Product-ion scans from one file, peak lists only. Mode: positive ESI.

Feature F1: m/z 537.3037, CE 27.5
mz,intensity
203.053,1
537.303,100

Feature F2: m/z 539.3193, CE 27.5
mz,intensity
185.042,1
203.053,1
259.080,1
539.319,100

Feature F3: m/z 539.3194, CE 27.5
mz,intensity
539.319,100

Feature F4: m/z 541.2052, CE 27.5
mz,intensity
98.976,1
100.112,1
201.007,1
210.150,1
225.031,1
291.039,1
541.205,100

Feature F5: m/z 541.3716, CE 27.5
mz,intensity
256.264,1
311.294,1
541.371,100

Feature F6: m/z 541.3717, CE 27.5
mz,intensity
57.071,1
67.055,1
70.066,1
88.076,1
102.092,1
238.077,1
256.263,2
311.294,2
541.377,100

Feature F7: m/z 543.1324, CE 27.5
mz,intensity
94.930,4
112.896,4
114.894,2
196.878,1
204.871,1
204.890,1
206.886,1
212.853,3
214.850,1
234.834,1
245.011,1
248.897,4
300.870,1
346.873,2
381.079,14
424.377,1
447.485,1
543.132,100

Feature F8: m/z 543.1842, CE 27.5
mz,intensity
203.053,2
363.121,1
543.184,100

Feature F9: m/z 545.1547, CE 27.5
mz,intensity
56.966,15
98.976,41
110.976,14
116.986,16
128.986,15
143.002,6
146.996,8
158.997,9
161.012,6
177.007,10
181.017,7
193.017,6
195.033,12
211.027,6
213.043,14
219.018,30
237.026,46
255.057,6
279.053,6
339.075,75
357.086,71
485.133,100

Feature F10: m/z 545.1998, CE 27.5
mz,intensity
70.066,2
86.097,4
129.102,2
247.145,2
286.135,1
333.922,1
510.887,1
545.200,100

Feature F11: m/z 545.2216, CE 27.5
mz,intensity
56.966,15
67.055,9
81.071,8
95.086,6
136.931,35
154.942,62
172.952,73
190.963,26
195.968,8
210.978,100
228.979,33
246.989,13
317.179,71
335.189,24
335.257,13
358.206,8
397.146,5
453.171,39
471.182,65
489.193,14
494.198,8
545.221,84

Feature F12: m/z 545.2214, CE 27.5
mz,intensity
56.966,18
67.055,7
81.071,7
93.070,6
136.931,32
154.942,66
172.952,88
190.963,34
195.969,9
210.978,81
228.979,37
246.989,16
317.179,100
335.190,27
335.257,10
358.206,10
397.146,7
453.171,47
471.182,73
489.192,20
494.198,14
545.221,98

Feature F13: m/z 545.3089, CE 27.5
mz,intensity
214.948,5
486.267,1
545.307,100

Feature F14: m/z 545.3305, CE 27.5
mz,intensity
95.086,1
383.278,1
515.316,1
545.330,100

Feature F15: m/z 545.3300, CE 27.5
mz,intensity
383.277,67
545.330,100

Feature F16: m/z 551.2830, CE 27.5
mz,intensity
86.097,1
125.000,1
184.073,4
187.094,1
203.053,1
259.079,1
308.746,1
389.231,2
526.454,1
551.283,100

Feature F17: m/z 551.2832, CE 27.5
mz,intensity
53.039,1
67.055,1
69.071,1
79.055,1
81.034,1
81.071,1
86.097,1
95.086,1
97.029,1
104.107,1
105.018,1
105.070,1
109.029,2
119.086,1
127.039,2
175.148,1
184.073,2
203.052,1
259.079,1
285.221,1
389.230,1
551.282,100

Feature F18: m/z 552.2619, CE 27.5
mz,intensity
136.931,47
154.942,88
172.953,97
177.958,7
179.974,8
184.073,8
190.963,33
192.958,8
195.969,10
197.984,22
210.968,41
215.994,12
228.979,51
313.205,7
393.172,8
431.188,12
449.198,98
467.209,13
490.223,8
491.208,7
492.240,100
533.266,11

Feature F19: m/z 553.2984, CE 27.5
mz,intensity
67.055,1
79.055,1
81.070,1
85.029,1
95.086,1
105.070,1
107.086,1
109.029,1
149.133,1
185.042,1
259.081,1
305.247,1
331.102,1
391.245,1
553.298,100

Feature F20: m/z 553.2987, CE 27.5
mz,intensity
69.882,1
69.886,1
117.087,1
120.845,1
202.861,1
205.761,1
361.754,1
391.245,1
553.298,100

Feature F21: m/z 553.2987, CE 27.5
mz,intensity
67.055,1
184.074,1
391.245,4
517.099,1
553.298,100

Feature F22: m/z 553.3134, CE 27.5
mz,intensity
104.107,1
172.952,1
198.974,1
493.245,1
553.314,100

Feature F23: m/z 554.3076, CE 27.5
mz,intensity
55.055,4
60.045,24
67.055,7
69.071,5
70.066,8
79.055,4
81.071,10
93.070,4
95.086,10
146.059,4
147.044,10
163.039,3
186.185,4
198.185,11
216.196,18
234.206,100

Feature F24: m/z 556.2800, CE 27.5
mz,intensity
56.050,3
67.055,4
71.074,12
86.097,78
95.086,3
104.108,4
162.956,68
497.207,100
498.211,6
556.280,53

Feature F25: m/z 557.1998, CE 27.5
mz,intensity
59.022,1
60.008,1
63.032,1
65.023,1
70.066,2
71.087,1
72.081,1
84.081,2
86.097,2
147.046,1
385.425,1
397.302,1
515.050,1
557.200,100

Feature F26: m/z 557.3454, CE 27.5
mz,intensity
57.071,11
67.055,11
70.066,8
89.060,10
93.070,10
95.086,7
106.016,6
150.936,8
266.242,6
326.272,6
557.346,100

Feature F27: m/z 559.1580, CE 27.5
mz,intensity
60.045,18
71.988,9
79.886,10
86.097,65
119.871,9
156.048,41
173.129,10
181.059,11
281.352,11
284.132,52
314.170,18
430.199,11
524.431,10
527.153,12
559.161,100

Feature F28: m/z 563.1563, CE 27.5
mz,intensity
91.055,5
93.034,4
106.042,11
121.065,10
149.060,15
153.091,4
177.055,8
181.087,5
209.081,12
217.047,4
232.071,100
233.078,10
411.142,4
441.151,4
563.154,59

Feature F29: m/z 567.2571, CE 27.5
mz,intensity
59.912,1
81.070,1
105.923,1
127.040,1
145.086,1
235.833,1
251.018,1
349.168,2
476.858,1
549.267,1
567.259,100

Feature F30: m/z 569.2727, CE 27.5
mz,intensity
56.966,1
98.976,1
112.991,1
116.987,1
131.002,1
149.013,1
172.087,1
177.008,1
191.024,1
293.055,1
315.165,1
333.174,4
351.184,1
353.273,1
374.201,1
569.272,100

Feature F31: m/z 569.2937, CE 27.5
mz,intensity
86.097,1
125.000,1
135.978,1
181.891,1
184.074,1
331.099,1
407.241,2
431.189,2
445.205,3
497.239,1
511.252,1
569.293,100

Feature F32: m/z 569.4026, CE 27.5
mz,intensity
69.326,1
81.070,1
569.402,100

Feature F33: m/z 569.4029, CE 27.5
mz,intensity
69.322,1
89.060,1
133.086,1
569.402,100

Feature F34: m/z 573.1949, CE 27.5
mz,intensity
69.622,1
72.082,1
74.061,1
573.194,100

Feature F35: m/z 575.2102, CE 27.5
mz,intensity
129.102,1
367.116,1
575.210,100

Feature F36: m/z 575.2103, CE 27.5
mz,intensity
69.097,2
69.101,1
575.210,100

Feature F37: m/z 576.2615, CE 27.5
mz,intensity
56.966,5
81.071,3
86.097,7
136.931,17
154.942,26
172.952,28
179.974,5
190.963,5
192.957,4
197.984,11
210.968,10
228.979,20
319.195,12
337.204,14
455.186,23
473.198,100
474.200,7
496.216,11
516.239,10
517.235,9

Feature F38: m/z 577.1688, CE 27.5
mz,intensity
63.926,2
70.066,3
93.907,2
112.902,2
129.103,4
281.043,4
313.071,9
415.184,4
505.972,2
577.169,100

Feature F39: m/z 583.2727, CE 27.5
mz,intensity
67.055,1
86.024,1
86.097,2
89.045,1
101.952,1
125.001,1
184.074,5
194.996,1
259.081,2
335.183,2
373.135,1
497.236,18
583.272,100

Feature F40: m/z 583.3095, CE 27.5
mz,intensity
80.081,1
203.053,1
228.232,1
259.079,1
270.790,1
274.275,1
341.296,1
421.258,3
427.194,1
441.208,3
483.229,1
499.216,9
508.010,1
566.005,1
583.309,100

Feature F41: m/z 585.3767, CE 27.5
mz,intensity
57.071,9
67.055,14
69.071,9
70.102,6
79.055,9
81.071,9
83.086,7
87.901,7
91.055,9
93.071,11
95.050,9
95.086,10
105.071,10
109.101,9
117.115,8
119.086,15
157.104,7
384.908,8
385.919,8
418.729,7
585.374,100

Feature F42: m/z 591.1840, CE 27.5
mz,intensity
70.066,8
85.029,8
86.097,8
89.060,7
95.011,11
96.019,10
96.047,8
103.040,40
112.014,8
113.021,9
120.080,7
185.042,41
201.038,15
217.047,12
232.071,100
313.071,26
353.104,14
363.088,18
367.083,22
409.093,10
445.115,24
559.176,9

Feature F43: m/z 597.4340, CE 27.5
mz,intensity
67.467,1
69.340,1
69.414,1
69.769,3
69.773,2
98.227,2
101.368,1
105.070,1
127.789,2
200.663,1
205.817,1
597.434,100

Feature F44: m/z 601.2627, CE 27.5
mz,intensity
69.034,1
85.029,1
86.097,2
94.015,1
95.086,1
97.029,1
98.976,2
99.045,1
170.118,2
231.050,2
232.051,1
249.061,1
318.252,1
443.186,1
574.060,1
575.836,1
601.263,100

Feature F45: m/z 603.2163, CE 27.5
mz,intensity
86.097,2
145.028,2
177.055,4
181.050,2
203.052,1
244.060,2
277.097,2
359.099,2
363.096,3
391.127,3
408.102,5
539.166,2
543.196,1
571.190,49
572.193,2
603.212,100

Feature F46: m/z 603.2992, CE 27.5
mz,intensity
70.066,1
98.976,1
137.059,1
181.049,1
185.042,2
203.053,1
259.079,1
291.126,1
363.086,1
425.120,1
440.144,2
441.156,3
441.245,3
459.219,7
461.199,2
487.213,1
543.209,2
603.298,100

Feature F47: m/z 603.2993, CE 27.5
mz,intensity
86.097,1
94.003,1
98.976,1
119.974,1
155.032,1
417.118,1
440.142,1
441.248,4
459.220,6
461.199,2
487.215,1
561.163,2
603.296,100

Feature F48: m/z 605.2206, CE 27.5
mz,intensity
70.066,1
84.081,1
112.076,1
140.071,1
397.126,1
573.218,1
605.221,100

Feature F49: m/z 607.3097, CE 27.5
mz,intensity
79.055,2
81.071,3
93.071,2
95.050,2
95.086,2
105.071,1
109.102,3
121.102,2
150.865,1
507.351,1
537.574,1
563.318,5
607.309,100

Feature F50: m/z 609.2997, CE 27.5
mz,intensity
91.058,4
249.158,12
355.070,4
383.131,100
384.133,5

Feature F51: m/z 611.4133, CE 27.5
mz,intensity
91.058,1
356.072,1
537.379,1
611.413,100

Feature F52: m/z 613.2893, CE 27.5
mz,intensity
56.966,34
98.976,81
112.991,36
116.986,38
131.002,44
134.997,9
143.002,9
149.012,30
158.997,37
161.012,9
177.007,39
199.028,13
219.018,9
275.043,18
293.054,46
311.065,10
316.071,8
317.179,100
335.189,32
358.205,12
377.200,11
553.269,93

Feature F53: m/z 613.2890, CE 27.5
mz,intensity
56.966,34
98.976,84
112.991,30
116.986,35
131.002,39
134.997,9
143.002,10
149.012,28
158.997,34
173.012,8
177.007,33
199.028,9
219.018,9
275.044,18
293.054,58
311.065,11
316.071,9
317.179,100
335.189,29
358.205,12
377.200,12
553.268,75

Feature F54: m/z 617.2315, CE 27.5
mz,intensity
56.966,21
84.960,19
98.976,15
116.986,7
124.991,6
128.986,5
140.986,4
143.002,13
144.981,5
161.012,11
162.992,6
182.997,5
201.007,10
240.969,4
264.969,9
282.979,17
300.990,11
317.179,25
335.190,8
357.020,4
391.222,5
617.230,100

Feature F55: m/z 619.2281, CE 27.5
mz,intensity
67.055,2
122.862,2
149.023,17
150.027,6
193.050,24
194.053,8
237.075,5
238.078,3
261.965,1
341.066,2
342.067,4
353.082,2
359.075,3
360.079,3
385.090,5
386.096,9
429.118,17
430.121,32
459.848,2
472.173,3
559.218,2
619.224,100

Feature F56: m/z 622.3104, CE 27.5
mz,intensity
60.082,5
67.055,6
71.074,5
79.055,3
81.071,4
86.097,31
93.070,3
95.086,4
104.107,100
146.982,17
203.008,13
262.082,12
459.189,33
481.233,31
540.306,58

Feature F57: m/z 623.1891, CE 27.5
mz,intensity
69.898,17
86.097,7
184.074,9
378.153,6
396.687,6
623.189,100

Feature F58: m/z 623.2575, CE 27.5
mz,intensity
461.205,63
462.207,6
623.257,100

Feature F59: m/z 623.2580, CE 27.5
mz,intensity
461.205,62
462.208,5
623.257,100

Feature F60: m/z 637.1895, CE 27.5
mz,intensity
68.010,1
70.066,3
84.045,1
86.097,3
97.065,3
100.077,1
137.060,3
151.039,2
163.039,3
233.119,2
278.948,1
491.461,2
577.152,3
602.419,1
637.189,100

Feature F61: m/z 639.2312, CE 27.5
mz,intensity
427.170,1
477.179,1
532.854,1
639.231,100

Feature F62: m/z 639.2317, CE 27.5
mz,intensity
119.050,1
263.968,1
477.182,1
639.232,100

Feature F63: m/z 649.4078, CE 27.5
mz,intensity
89.060,1
91.055,1
95.050,1
97.102,1
105.071,1
107.086,1
119.086,2
121.102,1
123.081,1
133.101,1
184.073,1
193.050,1
221.841,1
437.203,1
529.251,1
615.525,1
631.389,2
631.617,1
649.407,100

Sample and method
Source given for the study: Sagittaria trifolia
Mass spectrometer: Q Exactive
Project: Reference metabolome of Sagittaria trifolia, several tissues, redundant spectra removed
